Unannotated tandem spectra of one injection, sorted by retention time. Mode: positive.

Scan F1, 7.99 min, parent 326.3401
100.0954:4 101.0623:5 102.0969:4 107.0874:4 109.1073:5 121.1034:3 137.0540:4 144.1295:5 167.9874:4 178.9784:4 183.1207:3 186.1909:5 187.1423:4 215.1414:3 233.0655:5 242.2484:3 256.2265:5 256.2605:36 257.2660:6 258.2704:4 326.3401:100

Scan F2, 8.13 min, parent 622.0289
125.9921:1 204.9733:1 247.9317:1 269.9367:1 274.9310:1 287.9493:1 289.9440:1 290.9261:1 291.9395:1 292.9210:1 309.9482:1 311.9430:1 329.9579:1 331.9523:2 333.9464:1 351.9571:2 353.9569:1 371.9631:1 373.9654:1 391.9760:1 393.9708:4 395.9638:1 413.9748:3 415.9710:3 455.9855:3 457.9828:1 475.9934:4 477.0054:1 477.9887:7 478.9726:1 494.0072:1 540.0054:16 541.0077:2 558.0189:6 559.0237:1 622.0287:100

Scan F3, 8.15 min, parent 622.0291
125.9900:1 245.9368:1 269.9373:1 274.9318:1 287.9465:1 289.9421:2 290.9307:1 291.9413:1 311.9454:1 329.9573:1 331.9515:2 333.9455:1 349.9598:1 351.9603:2 352.9485:1 353.9564:1 371.9713:1 373.9631:1 393.9709:4 395.9646:1 413.9784:3 415.9715:3 455.9881:4 457.9879:1 475.9933:5 477.9887:7 478.9811:1 494.0049:1 540.0063:17 541.0073:2 558.0170:6 559.0236:1 622.0303:100

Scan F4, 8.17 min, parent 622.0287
125.9922:1 269.9363:1 287.9459:1 288.9296:1 289.9448:1 290.9271:1 291.9334:1 292.9197:1 329.9586:1 331.9512:2 333.9517:1 349.9605:1 351.9600:2 353.9500:1 371.9657:1 391.9761:1 393.9685:3 413.9774:2 415.9720:2 416.9564:1 455.9864:3 457.9832:1 475.9936:3 477.9894:5 478.9935:1 540.0065:15 541.0121:1 558.0189:4 559.0182:1 622.0292:100

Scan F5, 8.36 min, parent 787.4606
138.0717:1 143.0963:1 155.0098:2 169.0278:2 179.1142:1 184.0703:2 187.1208:1 199.1126:2 200.1338:3 209.1129:1 264.1130:1 313.1724:1 320.0718:1 325.8086:2 359.2681:1 381.3018:2 385.3280:2 391.2227:1 405.2189:2 406.2198:2 417.3510:1 418.2515:1 429.2653:1 446.0795:2 552.8587:2 589.3264:1 704.4462:1 783.5159:2 787.4614:100

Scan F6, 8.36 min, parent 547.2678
119.0908:4 124.9008:5 185.1152:5 247.1514:5 283.2742:4 287.1429:4 319.2065:9 325.1685:5 349.2746:4 393.9521:5 405.2251:5 418.3684:5 458.1134:5 460.2554:4 473.2032:8 475.2153:19 476.2225:9 487.2259:5 488.2176:6 488.2694:4 489.2275:13 491.1982:4 491.2465:4 491.2801:5 500.2124:5 503.2364:6 504.2621:10 505.2459:6 516.2537:6 517.2634:11 519.2750:11 521.2792:7 532.2516:5 533.2361:6 545.3229:4 547.2675:100

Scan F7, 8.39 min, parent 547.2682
95.0843:17 105.0679:19 109.0654:19 135.0698:19 146.0647:14 155.0170:17 165.1254:24 173.1066:15 183.1171:17 203.1736:15 233.0801:15 349.2601:17 419.2032:14 433.2220:23 434.1862:15 434.2422:25 435.2388:22 435.2874:15 436.2699:15 440.9859:18 447.2200:42 448.1732:17 461.1993:16 461.2385:86 462.2392:37 465.3397:15 472.2094:16 475.2203:18 476.2604:15 487.2051:15 487.2421:15 488.2204:25 516.3011:20 521.2896:100 522.2929:27 547.2644:67

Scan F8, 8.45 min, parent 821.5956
169.0956:1 183.2084:2 184.0739:1 184.8935:2 193.0859:2 199.1449:2 202.0982:2 223.1068:1 233.0080:1 277.2213:1 285.2685:1 285.8134:2 298.2626:1 307.1087:2 317.1045:2 331.2545:3 340.9776:1 367.2010:2 417.3797:2 419.3156:3 422.3149:1 423.2903:2 423.3233:3 425.2080:2 426.2761:2 427.2349:1 427.3140:5 429.3529:2 437.2868:2 525.1763:1 530.0958:1 660.6019:2 681.4575:1 715.5111:1 740.4969:1 821.5965:100

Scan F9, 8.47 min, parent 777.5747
109.0306:1 118.0939:1 155.1802:1 183.1001:1 189.1498:1 195.1358:1 254.1699:1 282.0960:1 282.8170:1 293.1611:1 332.9563:1 357.2367:1 359.1559:1 371.8185:1 380.0193:1 381.1884:1 381.3313:1 384.2074:1 386.2325:1 405.3499:1 407.2484:1 517.4307:1 637.4719:1 656.2723:1 765.1920:1 775.6046:1 777.5723:100

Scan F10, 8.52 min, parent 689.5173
118.0892:1 161.1300:1 178.1141:1 186.1045:1 197.1472:1 201.0678:1 201.1410:1 205.1529:1 209.0833:1 221.1147:1 230.1411:1 236.1237:1 261.0697:1 268.1866:1 277.1351:1 279.1924:1 291.1920:1 293.2080:1 307.2353:1 312.0758:1 321.1897:1 325.2035:1 371.2084:1 395.2798:1 435.2173:1 589.3499:1 687.4794:1 689.5174:100

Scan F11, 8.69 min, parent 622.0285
125.9923:1 204.9727:1 247.9314:1 269.9365:1 274.9326:1 287.9478:1 289.9444:1 290.9269:1 291.9375:1 309.9510:1 311.9472:1 329.9628:1 331.9518:3 333.9493:1 349.9654:1 351.9597:2 353.9524:1 371.9635:1 373.9641:1 393.9695:4 395.9644:1 413.9716:2 415.9726:2 416.9725:1 455.9904:4 457.9819:1 475.9921:4 476.9940:1 477.9893:6 478.9892:1 540.0062:16 541.0110:2 558.0169:5 622.0289:100

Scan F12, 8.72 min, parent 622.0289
204.9740:1 269.9359:1 287.9461:1 289.9384:1 290.9280:1 291.9386:1 311.9472:1 329.9579:1 331.9539:2 333.9483:1 351.9590:2 352.9432:1 353.9542:1 371.9691:1 373.9637:1 393.9673:3 395.9673:1 413.9747:2 415.9723:2 416.9630:1 455.9837:4 457.9832:1 475.9944:4 477.9877:7 478.9833:1 540.0065:14 541.0079:2 558.0175:6 559.0245:1 622.0286:100

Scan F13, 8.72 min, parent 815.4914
135.1253:1 144.0556:1 147.0483:1 147.1136:1 158.0975:1 181.1216:2 184.0736:1 199.1327:2 210.0237:1 293.1022:1 319.9691:1 328.2989:1 345.3151:1 346.2308:1 349.2757:1 355.0712:1 357.1741:1 381.2312:1 381.2989:1 402.7368:1 419.2383:2 420.2385:2 494.2771:1 535.1125:1 617.3422:1 647.4177:1 813.5213:2 815.4924:100

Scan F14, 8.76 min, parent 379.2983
97.0634:8 109.1020:6 123.1147:6 127.0587:7 143.0828:6 148.1289:6 156.0943:6 165.0899:6 165.1602:6 171.0849:8 171.1196:8 173.0965:22 174.1047:8 183.1212:9 194.0434:6 195.1215:12 199.1126:9 213.1262:17 215.0952:6 226.1642:8 239.1429:13 239.1708:7 241.1617:12 250.1782:6 251.1735:6 252.1896:7 253.1505:13 254.1642:5 254.1993:10 267.1733:15 268.1811:100 268.2594:6 269.1911:22 319.1714:6 377.1850:6 379.3011:14

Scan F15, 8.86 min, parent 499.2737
109.0889:6 109.1034:6 153.0466:11 154.9981:5 167.0711:6 171.0135:5 171.1146:5 209.0836:5 239.1349:5 239.1722:5 246.0039:6 305.0517:6 305.8029:5 325.0855:5 343.7665:5 381.7794:5 442.7951:6 455.3903:5 497.3868:5 499.2729:100

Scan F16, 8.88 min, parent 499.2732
98.0975:5 101.0765:6 148.1199:5 201.1341:5 259.2412:5 309.1511:7 406.2501:5 422.8425:5 497.3575:8 497.4031:5 499.2732:100

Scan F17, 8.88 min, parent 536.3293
147.1170:6 167.1002:2 225.0412:4 233.0692:2 248.3005:2 253.0417:96 254.0467:13 255.0464:2 271.0552:6 282.2388:2 282.2830:15 283.2587:3 283.2805:5 299.3025:5 309.1031:100 310.0650:3 310.1066:17 327.1111:6 328.1098:3 350.1242:4 365.1668:64 366.1688:13 367.1671:3 381.8063:5 421.2362:6 499.2688:4 503.3427:2

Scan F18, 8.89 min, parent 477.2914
105.0711:3 147.1147:15 152.0850:2 159.0867:2 163.1121:2 171.0117:3 177.0090:6 205.1560:2 221.1578:2 253.0401:100 254.0441:17 271.0602:4 277.2422:3 294.0659:3 309.1045:46 310.0988:5 310.1291:3 311.1164:2 327.1108:4 327.9995:3 332.2141:3 365.1652:18 366.1521:3 366.3815:2 381.3609:2 461.3413:2 461.3855:3 475.3207:3 475.4651:4

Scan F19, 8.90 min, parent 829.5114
105.1125:1 123.0468:1 125.0950:2 163.0794:1 166.1154:1 175.0304:1 180.1343:1 181.1229:4 184.0637:1 193.0532:1 195.1366:1 199.1299:4 201.1252:1 213.1525:2 217.0692:1 258.1834:1 295.1522:1 295.1959:1 299.1456:1 314.2296:1 355.2503:1 373.2301:1 419.2437:3 433.2356:1 434.2551:2 481.1458:1 483.2885:1 495.1759:1 535.3492:1 538.4736:1 560.0920:1 631.3724:2 748.4830:1 785.5161:1 826.5424:1 829.5087:100

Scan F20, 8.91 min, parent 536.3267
96.0868:6 133.1004:5 135.0957:5 135.1176:5 137.1331:5 181.0835:6 191.0622:5 199.0847:5 203.1422:5 205.1975:5 249.1002:5 252.9886:6 253.0419:78 254.0407:15 271.0540:7 281.2927:5 282.2766:51 283.2790:9 299.2909:6 309.0649:9 309.1019:100 310.1068:15 318.7836:6 327.1083:10 359.2043:5 364.1758:6 365.1095:7 365.1660:79 366.1655:26 367.1650:6 394.3950:5 399.8007:7 421.2217:6 426.7884:5 497.2918:8 500.2176:5

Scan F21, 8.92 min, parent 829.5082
119.0863:2 125.0975:2 127.1115:2 139.1098:2 162.9054:2 164.9145:2 181.1523:2 184.8797:2 196.0815:2 197.0833:2 199.1309:6 200.1383:2 240.0530:2 260.2072:2 266.8436:2 278.2490:2 284.8137:3 333.1612:2 341.1696:2 392.2888:2 399.0435:3 428.0966:2 482.0839:2 491.0185:2 499.2617:3 617.3641:3 631.3737:2 829.5166:100

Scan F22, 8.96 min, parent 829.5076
151.1094:6 178.1704:7 181.0796:4 183.0121:5 213.1332:4 223.0692:4 251.2323:4 255.1458:4 275.8245:4 277.1526:4 284.8106:4 335.2219:4 402.2455:4 420.1956:4 420.2464:5 421.1969:5 460.4001:4 463.4183:4 542.0544:4 571.4556:5 782.1334:4 829.5110:100

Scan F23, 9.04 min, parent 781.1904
149.0439:3 167.0586:3 223.0614:10 224.0620:4 225.0414:11 226.0444:2 227.0415:3 281.0497:3 285.0070:8 286.0092:7 287.0047:5 297.0796:2 299.0577:14 300.0580:10 301.0639:14 302.0521:6 305.0159:2 341.0129:2 355.0674:16 356.0720:19 357.0620:11 358.0642:6 358.9518:4 359.0251:10 360.0247:9 361.0280:9 362.0276:2 371.0982:3 372.0943:4 373.1031:4 374.0941:3 429.0792:4 430.0797:3 431.0931:3 432.0779:2 781.1915:100

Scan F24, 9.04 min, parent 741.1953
147.0666:6 149.0453:20 151.0346:3 164.9188:4 167.0543:41 168.0586:9 225.0444:25 226.0432:4 235.1332:3 239.0947:22 240.0925:8 241.0920:5 281.0510:16 282.0466:6 285.0104:10 286.0025:3 287.0088:5 299.0597:100 300.0599:25 301.0645:9 303.0117:6 341.0133:9 343.9924:4 344.9764:19 345.9640:4 355.0678:16 356.0684:6 357.0614:4 359.0309:40 360.0316:13 361.0246:5 373.0835:3 415.0338:19 416.0354:7 417.0341:7 429.0841:12

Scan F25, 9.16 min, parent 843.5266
139.0484:6 190.8947:8 192.9056:7 214.1562:5 231.2189:8 235.1309:6 239.0617:6 247.8829:6 338.9192:5 339.1760:6 340.1744:6 351.7921:6 374.9870:7 415.2724:5 425.2487:5 484.3515:6 534.4532:5 542.2725:6 573.4835:6 676.4454:5 691.5002:6 843.5280:100

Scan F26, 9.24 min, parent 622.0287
204.9724:1 247.9345:1 248.9821:1 269.9368:1 287.9464:1 288.9357:1 289.9395:1 290.9298:1 292.9223:1 311.9476:1 329.9590:1 331.9521:3 333.9462:1 351.9612:1 353.9512:1 354.9427:1 373.9616:1 393.9701:5 395.9666:1 411.9869:1 413.9747:3 415.9726:3 455.9875:4 457.9800:2 475.9889:4 477.0043:1 477.9898:7 478.9906:1 493.9996:1 540.0065:19 541.0082:2 558.0181:6 559.0255:1 622.0290:100

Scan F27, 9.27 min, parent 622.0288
204.9756:1 247.9316:1 269.9355:1 274.9317:1 287.9434:2 289.9436:1 290.0051:1 290.9268:1 291.9398:1 292.9238:1 329.9603:1 331.9553:3 333.9477:1 349.9616:1 351.9576:1 353.9551:1 354.9426:1 371.9672:1 373.9556:1 391.9779:1 393.9704:4 395.9709:1 413.9778:2 414.9612:1 415.9716:3 416.9674:1 455.9849:3 457.9821:1 475.9913:4 477.9874:8 478.9937:1 540.0067:17 541.0068:2 558.0158:6 559.0182:1 622.0292:100

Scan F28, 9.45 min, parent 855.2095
190.9023:6 223.0625:12 224.0636:5 225.0430:10 225.0651:7 226.0467:6 239.0966:3 266.9978:7 282.0475:4 284.0452:4 285.0042:11 286.0077:8 287.0070:6 295.1092:4 297.0769:4 299.0644:17 300.0646:10 301.0547:5 303.0273:6 305.0211:3 341.0222:5 342.0162:4 355.0305:4 355.0708:31 356.0730:28 357.0703:24 358.0677:14 359.0266:15 360.0249:15 361.0289:16 373.0954:5 374.1034:4 429.0824:10 431.0838:4 447.1224:5 855.2086:100

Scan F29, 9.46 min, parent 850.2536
142.9359:5 147.0106:4 149.0468:7 167.0631:8 223.0671:34 224.0609:9 225.0395:10 239.1043:6 281.0508:11 284.9546:5 285.0099:25 286.0015:5 297.0832:15 299.0616:48 300.0628:20 301.0674:6 302.0500:5 303.0157:10 341.0237:8 342.0230:8 355.0696:100 356.0688:51 357.0663:29 358.0657:6 359.0263:54 360.0261:11 361.0196:6 371.0988:18 372.0984:8 373.0890:11 374.0776:5 415.0305:8 429.0849:15 430.0876:6 431.0838:12 445.1211:5

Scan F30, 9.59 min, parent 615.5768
107.0841:4 109.1021:5 140.0382:9 141.0934:4 150.0989:3 165.0889:4 176.0611:5 190.1620:5 191.0939:3 198.0694:3 203.1058:4 251.1294:4 286.0351:4 317.1642:3 349.1225:3 351.1559:3 376.2472:7 528.2178:4 551.2715:3 596.3029:4 613.4298:4 615.5785:100

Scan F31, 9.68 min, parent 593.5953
282.2737:4 309.3246:14 310.3085:100 311.3114:26 312.3159:2 327.3341:24 328.3408:3

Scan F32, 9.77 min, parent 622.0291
191.9601:1 204.9743:1 232.9951:1 247.9348:1 248.9826:1 267.9513:1 269.9375:2 287.9420:1 289.9433:3 290.9265:1 291.9416:1 292.9202:1 331.9544:4 333.9450:1 349.9634:1 351.9558:1 353.9517:1 373.9667:1 378.1624:1 393.9699:5 395.9668:1 413.9745:4 415.9682:3 416.9566:1 433.9847:1 455.9910:2 457.9764:3 475.9929:3 477.0015:1 477.9867:7 478.9885:1 493.9981:1 540.0054:21 541.0082:2 558.0182:6 622.0289:100

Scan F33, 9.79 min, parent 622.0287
125.9925:2 247.9344:1 248.9857:1 274.9296:1 287.9469:2 289.9425:2 291.9339:1 310.9918:1 311.9473:1 329.9578:1 331.9487:2 349.9611:1 351.9599:1 352.9354:1 353.9565:1 371.9607:1 373.9589:1 378.1660:1 393.9686:5 395.9593:1 411.9847:1 413.9709:3 415.9699:2 416.9677:1 455.9243:1 455.9844:5 456.9948:1 457.9821:2 475.9942:3 477.9893:8 478.9893:2 540.0069:19 541.0087:2 558.0162:7 602.0177:1 622.0284:100

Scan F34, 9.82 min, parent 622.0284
206.9682:1 247.9278:1 248.9797:1 267.9423:1 269.9379:1 274.9336:1 285.9496:1 287.9462:1 289.9390:1 290.9266:2 291.9346:1 331.9540:2 333.9440:1 351.9589:2 353.9532:1 378.1588:1 391.9711:1 393.9675:3 411.9763:1 413.9776:2 415.9705:2 416.9569:1 433.9779:1 455.9886:3 457.9798:2 475.9928:5 477.9928:7 478.9813:1 493.9970:1 496.0006:2 540.0067:17 541.0116:2 542.0060:1 558.0168:6 559.0249:1 622.0284:100

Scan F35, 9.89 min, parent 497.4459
95.0643:9 97.1019:6 106.9657:6 133.9736:6 151.1224:14 153.0037:6 175.0296:6 190.0984:7 195.0630:9 209.0814:6 218.9657:6 226.8855:9 241.8761:7 285.8269:6 301.7994:6 309.1655:6 315.1258:6 318.7747:9 318.7997:9 325.7693:5 327.0099:8 328.1116:6 336.8027:28 351.7791:6 354.8146:9 363.7868:14 372.8099:8 381.8118:5 408.7834:9 437.1860:6 439.1922:7 481.1591:5 495.7831:6 495.8110:9 497.4438:100

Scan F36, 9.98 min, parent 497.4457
158.9706:6 169.0508:5 172.8721:5 226.8975:8 228.7985:6 268.1147:6 274.8118:7 279.8140:5 285.1109:5 294.0850:5 303.8288:5 318.7978:18 319.7934:8 323.1354:5 336.7947:12 338.9673:5 343.8159:7 351.1505:6 351.2406:9 354.8040:6 367.1660:6 381.7865:6 400.7713:5 408.7776:10 429.4265:6 437.1849:14 495.0872:5 497.4474:100

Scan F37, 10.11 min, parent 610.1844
107.9703:9 149.0385:10 167.0551:67 221.0811:18 225.0403:12 239.0936:76 240.0926:35 249.1087:7 266.9990:21 267.9968:8 281.0507:14 282.2822:7 283.0348:9 285.0081:89 285.9951:9 287.0060:10 297.0992:7 299.0631:78 300.0579:15 301.0673:9 303.0164:36 311.3125:8 344.9732:20 345.9670:7 355.0145:11 355.0690:100 356.0694:43 356.9995:7 357.0526:17 373.0764:13 400.9828:10 401.9872:7 415.0341:24 417.0252:8 418.9928:20 419.9927:20

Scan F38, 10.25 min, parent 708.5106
142.9395:6 155.1116:5 162.0188:6 163.0244:4 164.0021:4 164.9145:4 216.9004:5 216.9266:4 266.1267:4 299.0153:4 321.0908:5 329.2542:5 364.9182:4 403.3257:5 421.2223:6 439.1993:20 469.1939:4 495.1847:5 495.2592:69 496.2713:34 497.2615:12 551.3303:100 552.3316:16 553.3306:10 607.3880:56 608.3835:23 663.4513:40 664.4583:10 665.4624:5 708.5139:4

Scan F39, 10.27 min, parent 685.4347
420.2231:1 685.4337:100

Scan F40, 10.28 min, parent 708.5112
439.2003:19 440.2036:5 495.2629:82 496.2672:26 497.2763:3 551.2532:3 551.3267:100 552.3297:39 553.3336:9 607.3906:66 608.3936:38 609.3954:7 663.4554:43 664.4581:22 665.4648:4

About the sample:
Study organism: Coral
Mass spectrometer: Q Exactive
Project: Coral Organelles
